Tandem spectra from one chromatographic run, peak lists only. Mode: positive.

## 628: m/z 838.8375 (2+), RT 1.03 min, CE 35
strong (>30%): 226.9509 430.9124
medium (5-30%): 158.9634 362.9252 498.8998 566.8871 634.8744
weak (<5%): 178.2841 702.8612

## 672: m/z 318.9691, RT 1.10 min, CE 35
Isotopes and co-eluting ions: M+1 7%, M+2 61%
strong (>30%): 80.9476 203.0523
medium (5-30%): 82.9446 138.9062

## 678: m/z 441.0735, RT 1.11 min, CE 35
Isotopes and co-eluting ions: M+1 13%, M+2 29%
strong (>30%): 80.9475
medium (5-30%): 203.0522
weak (<5%): 261.0105

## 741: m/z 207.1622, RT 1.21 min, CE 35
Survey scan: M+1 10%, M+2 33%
strong (>30%): 86.0961

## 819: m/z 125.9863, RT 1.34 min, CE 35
strong (>30%): 62.0886
medium (5-30%): 42.0416 44.0462 48.0744 58.0698 60.0744 61.0917 65.0866
weak (<5%): 49.0584

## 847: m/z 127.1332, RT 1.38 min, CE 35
strong (>30%): 62.0884 62.0950 63.0917
medium (5-30%): 42.0417 43.0449 48.0744 61.0917 63.0856 65.8879 66.0897 75.9046

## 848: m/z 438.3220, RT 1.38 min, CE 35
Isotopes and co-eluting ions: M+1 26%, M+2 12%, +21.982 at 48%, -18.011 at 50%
strong (>30%): 126.1361 313.1927
medium (5-30%): 61.0916 62.0884 161.0444 170.0999 176.0664 178.0790 181.1010 222.1579 237.1792 241.2078 252.1764 269.2025 285.1976 295.1816 314.1982 331.2030 420.3115 438.3218
weak (<5%): 287.2128 392.3158

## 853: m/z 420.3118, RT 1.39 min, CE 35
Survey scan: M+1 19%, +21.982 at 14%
strong (>30%): 126.1362 170.1001
medium (5-30%): 72.0805 80.9475 152.0607 206.1315 214.1818 295.2176 313.1924 313.2279
weak (<5%): 171.1038

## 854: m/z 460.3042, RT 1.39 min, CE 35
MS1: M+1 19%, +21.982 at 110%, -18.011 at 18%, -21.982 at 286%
strong (>30%): 170.0999 246.0663 335.1742 353.1847
medium (5-30%): 126.1363 148.1179 198.0485 199.0546 200.0606 202.0765 228.0562 306.1732 309.1953
weak (<5%): 116.1510 140.8946 281.9985 371.2942 442.2961

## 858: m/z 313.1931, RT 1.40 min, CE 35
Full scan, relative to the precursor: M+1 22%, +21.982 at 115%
strong (>30%): 55.9013 115.9819 116.9658 132.9866 140.9444 161.0444 176.0663 178.0796 285.1960 313.1934
medium (5-30%): 121.9729 136.0122

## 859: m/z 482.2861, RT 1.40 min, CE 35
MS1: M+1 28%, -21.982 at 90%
strong (>30%): 170.1002
medium (5-30%): 482.2869

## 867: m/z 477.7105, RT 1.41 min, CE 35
strong (>30%): 162.0499 170.0999
medium (5-30%): 82.0350 103.9647 110.8486 116.0027 126.1363 132.9874 141.9426 262.8804 336.8410 367.8776 409.4570 429.3824 439.6789

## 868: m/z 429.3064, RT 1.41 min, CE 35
strong (>30%): 72.0805 214.1814
medium (5-30%): 73.0467 91.0571 98.9838 126.1361 132.9867 152.0604 162.0497 164.9300 170.1000 260.1863 305.1419 305.1843 312.1953 323.1522
weak (<5%): 168.9996 175.8326 234.1516 243.1288 304.1458 315.9292

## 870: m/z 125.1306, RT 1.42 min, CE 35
strong (>30%): 61.0916
medium (5-30%): 41.9121 67.0167 82.0953 96.0580 119.9513

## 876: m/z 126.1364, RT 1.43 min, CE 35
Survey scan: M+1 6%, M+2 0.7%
strong (>30%): 62.0885
medium (5-30%): 42.0416 44.0462 48.0744 58.0697 60.0744 61.0917 65.0865 126.1361
weak (<5%): 49.0585

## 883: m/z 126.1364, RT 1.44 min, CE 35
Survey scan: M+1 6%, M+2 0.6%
strong (>30%): 43.0177 62.0885 63.0918 109.8782

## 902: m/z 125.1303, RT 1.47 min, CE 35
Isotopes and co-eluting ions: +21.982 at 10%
strong (>30%): 61.0916
medium (5-30%): 43.0177 61.0822 78.9968 80.9322 93.8589 97.0074

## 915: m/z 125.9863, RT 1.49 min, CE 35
strong (>30%): 61.0916 62.0885
medium (5-30%): 42.0416 44.0462 48.0744 58.0697 60.0743 65.0865
weak (<5%): 84.9592

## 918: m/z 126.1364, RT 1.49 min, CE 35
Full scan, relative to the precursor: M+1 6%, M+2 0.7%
strong (>30%): 62.0886
medium (5-30%): 42.0417 44.0463 48.0745 58.0698 60.0745 61.0918 65.0867 84.9596 126.1363
weak (<5%): 49.0585

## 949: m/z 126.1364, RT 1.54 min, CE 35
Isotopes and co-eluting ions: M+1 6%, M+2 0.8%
strong (>30%): 62.0885
medium (5-30%): 42.0416 44.0462 48.0744 56.9645 58.0697 60.0743 61.0916 65.0865 84.9594 126.1361
weak (<5%): 49.0584 69.0333 80.0492

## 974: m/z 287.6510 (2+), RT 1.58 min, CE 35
strong (>30%): 72.0805 84.0441 169.0603 175.1186 270.1783
medium (5-30%): 70.0649 80.1307 87.0550 96.0441 102.0546 113.0706 115.0499 116.0703 129.1019 141.0655 158.0920 166.1077 194.6184 198.0868 223.1294 224.1729 252.1677 274.1870 331.2085 388.2298 445.2511
weak (<5%): 112.0866 115.0862 126.1362 142.0971 206.1623 255.1083 269.6400

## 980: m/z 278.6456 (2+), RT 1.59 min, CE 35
strong (>30%): 72.0806 84.0442 169.0605 175.1188
medium (5-30%): 70.0650 87.0551 96.0442 113.0708 115.0500 116.0704 129.1020 141.0657 149.0232 158.0921 166.1078 194.6186 198.0870 223.1295 274.1872 331.2085 388.2297
weak (<5%): 112.0868 115.0865 130.0973 142.0973 219.0568

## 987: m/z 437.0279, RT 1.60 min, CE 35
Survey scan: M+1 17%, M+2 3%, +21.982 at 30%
strong (>30%): 116.9660 134.9996 161.0224 185.9957 187.0019 229.0458 230.0521 231.0583 233.0741 241.0235 259.0533
medium (5-30%): 98.9554 117.9722 160.0162 162.0288 167.9846 171.0069 184.9891 188.0080 189.0508 204.0728 205.0791 214.9967 215.0634 233.0074 240.9909 249.0690 255.0252 256.0310 258.0471 275.0484 277.0638 302.0373 346.0268 375.0290 393.0395

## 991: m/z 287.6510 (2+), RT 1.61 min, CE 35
strong (>30%): 72.0807 84.0443 169.0607 175.1189
medium (5-30%): 70.0650 85.0476 87.0552 96.0443 102.0549 113.0708 115.0501 116.0705 129.1021 141.0658 158.0923 166.1079 194.6187 198.0871 223.1296 270.1787 274.1872 331.2086 388.2298 445.2511
weak (<5%): 112.0868 115.0865 176.1224 195.1201 332.2112 389.2325

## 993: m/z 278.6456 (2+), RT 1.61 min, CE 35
strong (>30%): 72.0807 84.0443 169.0607 175.1189 274.1873 331.2087
medium (5-30%): 70.0651 85.0477 87.0552 96.0443 113.0709 115.0501 116.0705 129.1022 141.0658 149.0233 158.0923 166.1080 176.1224 194.6188 195.1202 198.0872 223.1296 255.1088 275.1905 332.2117 388.2299
weak (<5%): 112.0869 115.0865 142.0975 170.0641 238.0821 389.2325

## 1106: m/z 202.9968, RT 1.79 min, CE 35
strong (>30%): 57.0302 80.9447 98.9552 116.9658 172.9889
medium (5-30%): 56.0239 58.0364 153.9720 154.9782 155.9847 171.9824 173.9950
weak (<5%): 56.9646 62.0599 64.9499 84.0442

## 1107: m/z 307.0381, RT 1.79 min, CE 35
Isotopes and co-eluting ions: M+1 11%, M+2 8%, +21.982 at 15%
strong (>30%): 58.0364 116.9658 154.9783 155.9846 171.9826 172.9889 173.9951 202.9962
medium (5-30%): 57.0302 76.0469 80.9448 98.9552 104.0419 105.0480 153.9720 200.9837 201.9899 212.0076 213.0139 231.0245 259.0193 260.0254 288.0203
weak (<5%): 117.9720

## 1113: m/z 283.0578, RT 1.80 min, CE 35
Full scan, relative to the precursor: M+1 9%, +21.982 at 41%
strong (>30%): 56.9646 113.9939 178.0101 179.0164 197.0268
medium (5-30%): 132.0045 150.0150 158.9931 159.9995 161.0057 177.0038 196.0208
weak (<5%): 58.0365 89.0594 116.9660 173.9954

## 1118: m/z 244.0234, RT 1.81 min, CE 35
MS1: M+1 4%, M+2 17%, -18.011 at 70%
strong (>30%): 57.0302 58.0364 80.9447 98.9552 116.9657 126.0116 127.0150 139.9817 144.0221 154.9782 155.9845 172.9888 173.9949 202.9961
medium (5-30%): 44.9792 56.0238 71.9900 99.0007 100.0040 116.0272 117.0308 125.0037 126.0072 127.0091 140.9880 145.0202 145.0255 153.9720 171.9825 196.0046 197.0109 200.9841 201.9897
weak (<5%): 55.0288 56.9645 64.9498

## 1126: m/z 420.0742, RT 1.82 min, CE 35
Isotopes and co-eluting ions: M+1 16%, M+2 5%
strong (>30%): 148.9846 193.9806 211.9911
medium (5-30%): 83.9623 101.9729 102.9791 120.9896 130.9740 147.9782 149.9908 164.9794 210.9848 298.0216 316.0323

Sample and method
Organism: Homo sapiens
MS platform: Thermo Orbitrap Fusion Lumos Tribrid
Material: bone marrow serum
Time: day 28 after CAR T infusion
Method: reversed-phase positive
Treatment: CD19 CAR T cell therapy
Clinical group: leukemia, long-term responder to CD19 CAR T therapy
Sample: outcome: Long-term responders
Title: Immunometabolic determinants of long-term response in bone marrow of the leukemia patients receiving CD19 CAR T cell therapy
